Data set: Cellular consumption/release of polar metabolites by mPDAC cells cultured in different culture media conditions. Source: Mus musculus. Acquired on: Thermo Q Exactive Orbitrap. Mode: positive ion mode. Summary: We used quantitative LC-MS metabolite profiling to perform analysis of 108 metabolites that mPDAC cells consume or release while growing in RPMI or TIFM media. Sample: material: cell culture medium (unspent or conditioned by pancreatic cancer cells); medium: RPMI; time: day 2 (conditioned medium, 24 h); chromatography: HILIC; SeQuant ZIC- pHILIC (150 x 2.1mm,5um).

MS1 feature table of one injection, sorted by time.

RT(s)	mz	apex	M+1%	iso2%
571	146.981	2.8e5	-	-
571	370.198	2.6e5	-	-
571	127.087	2.5e5	-	-
571	280.093	2.4e5	-	-
571	274.112	2.1e5	-	-
571	384.587	2.0e5	-	-
571	92.482	1.8e5	-	-
571	113.241	1.7e5	-	-
571	267.135	1.5e5	-	-
571	541.367	1.5e5	-	-
571	688.076	1.5e5	-	-
571	99.431	1.4e5	-	-
571	88.810	1.3e5	-	-
571	638.340	1.3e5	-	-
571	75.805	1.3e5	-	-
571	78.775	9.2e4	-	-
573	131.082	3.9e5	-	-
573	523.465	2.5e5	-	-
573	159.468	2.4e5	-	-
573	162.562	1.9e5	-	-
573	149.337	1.8e5	-	-
573	173.137	1.8e5	-	-
573	301.948	1.5e5	-	-
573	84.881	1.2e5	-	-
573	74.211	1.1e5	-	-
573	71.510	1.1e5	-	-
573	90.042	1.0e5	-	-
573	85.167	9.5e4	-	-
574	385.004	4.0e5	-	-
574	500.179	3.9e5	-	-
574	638.115	3.7e5	-	-
574	80.948	2.3e5	-	-
574	250.891	2.1e5	-	-
574	753.775	1.9e5	-	-
574	586.852	1.7e5	-	-
574	74.214	1.6e5	-	-
574	78.100	1.1e5	-	-
574	73.611	1.1e5	-	-
575	331.112	5.3e5	-	-
575	282.065	4.3e5	-	-
575	292.134	3.2e5	-	-
575	494.081	2.0e5	-	-
575	210.043	1.8e5	-	-
575	77.281	1.7e5	-	-
575	76.076	1.6e5	-	-
575	433.242	1.3e5	-	-
575	115.940	1.1e5	-	-
575	246.243	9.6e4	-	-
576	159.526	4.6e5	-	-
576	320.115	4.1e5	-	-
576	277.200	2.3e5	-	-
576	263.125	1.7e5	-	-
576	85.186	1.4e5	-	-
577	270.167	3.3e5	-	-
577	199.101	3.3e5	-	-
577	212.106	2.8e5	-	-
577	242.144	2.7e5	-	-
577	229.130	2.3e5	-	-
577	225.087	2.0e5	-	-
577	497.180	1.9e5	-	-
577	80.151	1.0e5	-	-
578	244.087	3.1e5	-	-
578	178.123	2.6e5	-	-
578	209.073	2.3e5	-	-
580	301.075	4.4e5	-	-
580	292.153	3.7e5	-	-
580	383.117	3.4e5	-	-
580	185.132	3.3e5	-	-
580	469.081	2.3e5	-	-
580	218.128	1.8e5	-	-
580	111.056	1.5e5	-	-
580	200.165	1.2e5	-	-
581	148.043	6.0e5	-	-
581	306.031	4.8e5	-	-
581	397.123	4.2e5	-	-
581	261.122	3.1e5	-	-
581	281.031	2.6e5	-	-
582	385.151	4.3e5	-	-
582	191.111	3.7e5	-	-
582	116.071	3.4e5	-	-
582	158.082	3.1e5	-	-
582	495.077	2.6e5	-	-
582	168.097	2.0e5	-	-
582	128.071	1.6e5	-	-
582	403.016	1.5e5	-	-
582	85.188	1.5e5	-	-
582	115.961	1.4e5	-	-
583	98.806	1.5e5	-	-
584	99.056	3.9e5	-	-
584	74.204	2.0e5	-	-
584	260.753	1.8e5	-	-
584	137.962	1.6e5	-	-
586	204.118	2.7e5	-	-
586	90.092	2.4e5	-	-
586	144.066	2.3e5	-	-
586	112.087	1.9e5	-	-
586	75.486	1.6e5	-	-
587	191.041	4.8e5	-	-
587	130.030	3.5e5	-	-
587	147.113	3.3e5	-	-
